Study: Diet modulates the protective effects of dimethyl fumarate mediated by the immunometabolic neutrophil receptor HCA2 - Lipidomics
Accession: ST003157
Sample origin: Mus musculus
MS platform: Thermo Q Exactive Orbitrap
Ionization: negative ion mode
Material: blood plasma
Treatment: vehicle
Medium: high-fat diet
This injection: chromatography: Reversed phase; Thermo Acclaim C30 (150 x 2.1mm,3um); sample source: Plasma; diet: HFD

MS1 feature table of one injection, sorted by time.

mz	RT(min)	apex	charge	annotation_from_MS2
1573.870	1.19	2.4e6	-
1529.845	1.19	2.3e6	1
1485.819	1.19	2.2e6	1
1617.896	1.19	2.1e6	1
1441.793	1.19	2.0e6	1
1397.767	1.19	2.0e6	1
1662.927	1.19	1.6e6	-
1353.741	1.19	1.6e6	1
1309.715	1.19	1.4e6	-
812.393	1.29	1.8e6	-
810.396	1.29	1.7e6	-
826.370	1.29	1.5e6	-
808.400	1.29	1.5e6	-
269.087	1.29	1.4e6	-
814.391	1.29	1.4e6	-
824.373	1.29	1.3e6	-
460.647	1.29	1.2e6	-
576.564	1.29	1.2e6	-
828.367	1.29	1.2e6	-
830.364	1.29	1.1e6	-
578.561	1.29	1.1e6	-
518.605	1.29	1.1e6	-
442.676	1.29	1.1e6	-
500.635	1.29	1.1e6	-
560.590	1.29	1.0e6	-
520.603	1.29	1.0e6	-
562.587	1.29	1.0e6	-
502.632	1.29	1.0e6	-
794.422	1.29	9.9e5	-
444.673	1.29	9.7e5	-
592.538	1.29	8.6e5	-
395.095	1.29	8.5e5	-
514.284	1.46	3.5e6	1
329.030	1.50	1.5e6	1
291.083	1.55	1.1e6	1	EDTA, C10H16N2O8 [M-H]-
329.233	1.55	9.3e5	1
498.290	1.58	9.6e5	1
407.280	1.58	8.9e5	1
329.047	1.62	2.7e6	1
343.995	1.94	2.9e6	1
265.148	1.96	2.4e6	1
562.315	2.29	3.6e6	1	LPC 18:3, C26H48NO7P [M+HCOO]-
311.168	2.29	2.2e6	1
502.294	2.29	1.4e6	1	C25H45NO7P-
619.289	2.32	7.0e6	1	LPI 20:4, C29H49O12P [M-H]-
512.299	2.32	3.6e6	1	LPC 14:0, C22H46NO7P [M+HCOO]-
391.285	2.36	1.3e6	1
595.288	2.38	2.3e6	1	LPI 18:2, C27H49O12P [M-H]-
538.314	2.43	1.3e7	1
612.330	2.43	1.1e7	1	LPC 22:6, C30H50NO7P [M+HCOO]-
552.309	2.47	7.8e6	1	C29H47NO7P-
478.293	2.47	4.1e6	1	C23H45NO7P-
1057.646	2.47	1.4e6	-
556.325	2.47	1.1e6	-
1131.661	2.52	9.6e6	1
1081.647	2.52	1.5e6	-
588.330	2.58	1.1e8	1	LPC 20:4, C28H50NO7P [M+HCOO]-
528.309	2.58	7.3e7	1	C27H47NO7P-
303.232	2.58	5.3e6	1
1650.991	2.58	3.3e6	1
325.183	2.58	2.6e6	-
602.346	2.58	1.4e6	-
582.283	2.58	1.4e6	-
1694.979	2.58	9.6e5	1
1107.661	2.62	3.0e7	1
1626.990	2.62	9.3e6	1
578.345	2.62	3.7e6	1
2146.314	2.62	1.9e6	1
633.320	2.62	1.4e6	-
554.301	2.62	1.3e6	-
564.330	2.67	3.4e8	1	LPC 18:2, C26H50NO7P [M+HCOO]-
504.309	2.67	1.9e8	1	C25H47NO7P-
1083.661	2.67	6.5e7	1
1602.991	2.67	1.4e7	1
279.232	2.67	1.3e7	1
500.277	2.67	7.7e6	1
2123.318	2.67	4.6e6	1
1019.610	2.67	3.5e6	-
558.283	2.69	6.0e6	1
995.609	2.69	4.1e6	1
526.314	2.69	2.7e6	-
1670.981	2.69	2.3e6	1
608.356	2.69	2.2e6	1
2192.303	2.69	9.2e5	-
1515.943	2.69	8.7e5	-
476.277	2.73	1.8e7	1
1151.648	2.73	3.2e6	1
632.317	2.73	2.7e6	-	C28H52NNaO11P-
534.282	2.75	9.4e6	1
552.330	2.82	8.8e5	-
1059.662	2.85	2.0e6	1
590.345	2.90	1.2e7	1	LPC 20:3, C28H52NO7P [M+HCOO]-
530.324	2.90	8.7e6	1
1086.680	2.90	1.2e6	-
614.345	2.94	1.6e7	1	LPC 22:5, C30H52NO7P [M+HCOO]-
554.324	2.94	1.2e7	1
1109.676	2.94	2.6e6	-
339.199	2.94	1.6e6	1
526.292	3.00	2.3e6	-	LPE 22:5, C27H46NO7P [M-H]-
584.298	3.05	1.0e6	-
540.330	3.10	3.3e8	1
480.308	3.10	1.2e8	1	C23H47NO7P-
1035.662	3.10	6.4e7	1
1530.991	3.10	1.5e7	1
2026.317	3.10	5.6e6	1
255.232	3.10	4.7e6	1
1557.007	3.10	3.6e6	1
1103.648	3.10	3.2e6	1
554.345	3.10	2.6e6	-
608.317	3.10	2.5e6	1
1598.978	3.10	2.5e6	1
584.355	3.10	2.1e6	1	C27H55NO10P-
2094.305	3.10	1.6e6	-
2052.333	3.10	1.3e6	-
1061.677	3.19	1.7e7	1
1068.721	3.19	3.3e6	1
616.361	3.19	2.0e6	-	LPC 22:4, C30H54NO7P [M+HCOO]-
556.339	3.19	1.8e6	-	C29H51NO7P-
1624.994	3.19	1.4e6	-
947.609	3.19	1.1e6	-
573.389	3.24	2.2e7	1
513.368	3.24	1.2e7	1
452.277	3.24	5.6e6	1	LPE 16:0, C21H44NO7P [M-H]-
510.282	3.24	4.4e6	1
1094.736	3.24	3.9e6	1
1583.023	3.24	2.2e6	-
1129.665	3.24	1.3e6	1
288.292	3.24	1.1e6	-
512.361	3.24	1.1e6	-
572.383	3.24	1.0e6	-
566.345	3.29	1.4e8	1	LPC 18:1, C26H52NO7P [M+HCOO]-
506.324	3.29	7.0e7	1
1087.692	3.29	1.4e7	1
281.248	3.29	5.6e6	1
1155.680	3.29	2.3e6	1
580.361	3.29	1.2e6	-
610.371	3.29	9.2e5	1
1223.665	3.29	8.3e5	-
485.337	3.35	6.7e6	1
543.342	3.35	3.4e6	1
634.333	3.35	2.4e6	1
999.641	3.35	1.1e6	-
473.282	3.35	9.1e5	1
1006.685	3.35	8.8e5	-
478.293	3.39	6.4e6	1	LPE 18:1, C23H46NO7P [M-H]-
536.298	3.39	3.3e6	1
592.361	3.48	2.6e6	1	LPC 20:2, C28H54NO7P [M+HCOO]-
532.340	3.48	2.0e6	1
655.421	3.53	1.9e6	1
466.329	3.58	2.2e6	1	C23H49NO6P-
526.351	3.58	1.7e6	1	C25H53NO8P-
554.345	3.62	4.7e6	1
494.324	3.62	2.0e6	1	C24H49NO7P-
660.167	3.67	7.1e6	1
570.171	3.67	5.8e6	1
1229.329	3.67	3.7e6	1
602.161	3.67	2.8e6	1
682.149	3.67	1.4e6	1
599.320	3.72	4.7e6	1	C27H52O12P-
492.345	3.72	1.2e6	1
552.366	3.72	1.1e6	1
750.136	3.72	9.8e5	1
1137.525	3.85	1.2e6	1
1751.059	3.95	1.7e6	1
1228.700	3.95	1.5e6	1
568.361	3.98	3.1e8	1
508.340	3.98	1.7e8	1	C25H51NO7P-
1091.724	3.98	5.5e7	1
1615.085	3.98	1.5e7	1
283.264	3.98	1.3e7	1
1159.712	3.98	5.8e6	1
2138.442	3.98	5.6e6	1
1683.074	3.98	4.2e6	1
2662.796	3.98	3.4e6	1
582.377	3.98	2.4e6	1
2206.426	3.98	2.3e6	1
612.388	3.98	1.9e6	1	C29H59NO10P-
2729.767	3.98	1.1e6	1
2274.415	3.98	8.8e5	1
594.377	4.05	4.0e6	1	LPC 20:1, C28H56NO7P [M+HCOO]-
568.325	4.05	1.2e6	-
1117.740	4.05	1.0e6	-
303.232	4.05	9.0e5	-
480.309	4.08	1.5e7	1
538.314	4.08	9.3e6	1
636.348	4.08	4.0e6	1
1003.672	4.08	2.7e6	1
534.356	4.08	2.5e6	1
1227.697	4.08	2.0e6	-
704.337	4.13	1.6e6	1
1295.685	4.13	1.2e6	-
582.379	4.38	1.6e6	-	LPC 19:0, C27H56NO7P [M+HCOO]-
522.357	4.38	1.1e6	1	C26H53NO7P-
477.305	4.64	1.7e6	1
655.423	4.69	1.5e6	1	C39H59O8-
449.364	4.73	9.6e5	1
355.159	4.73	8.9e5	1
596.394	4.81	1.4e6	1
536.373	4.81	1.0e6	1	C27H55NO7P-
465.304	5.01	8.0e7	1
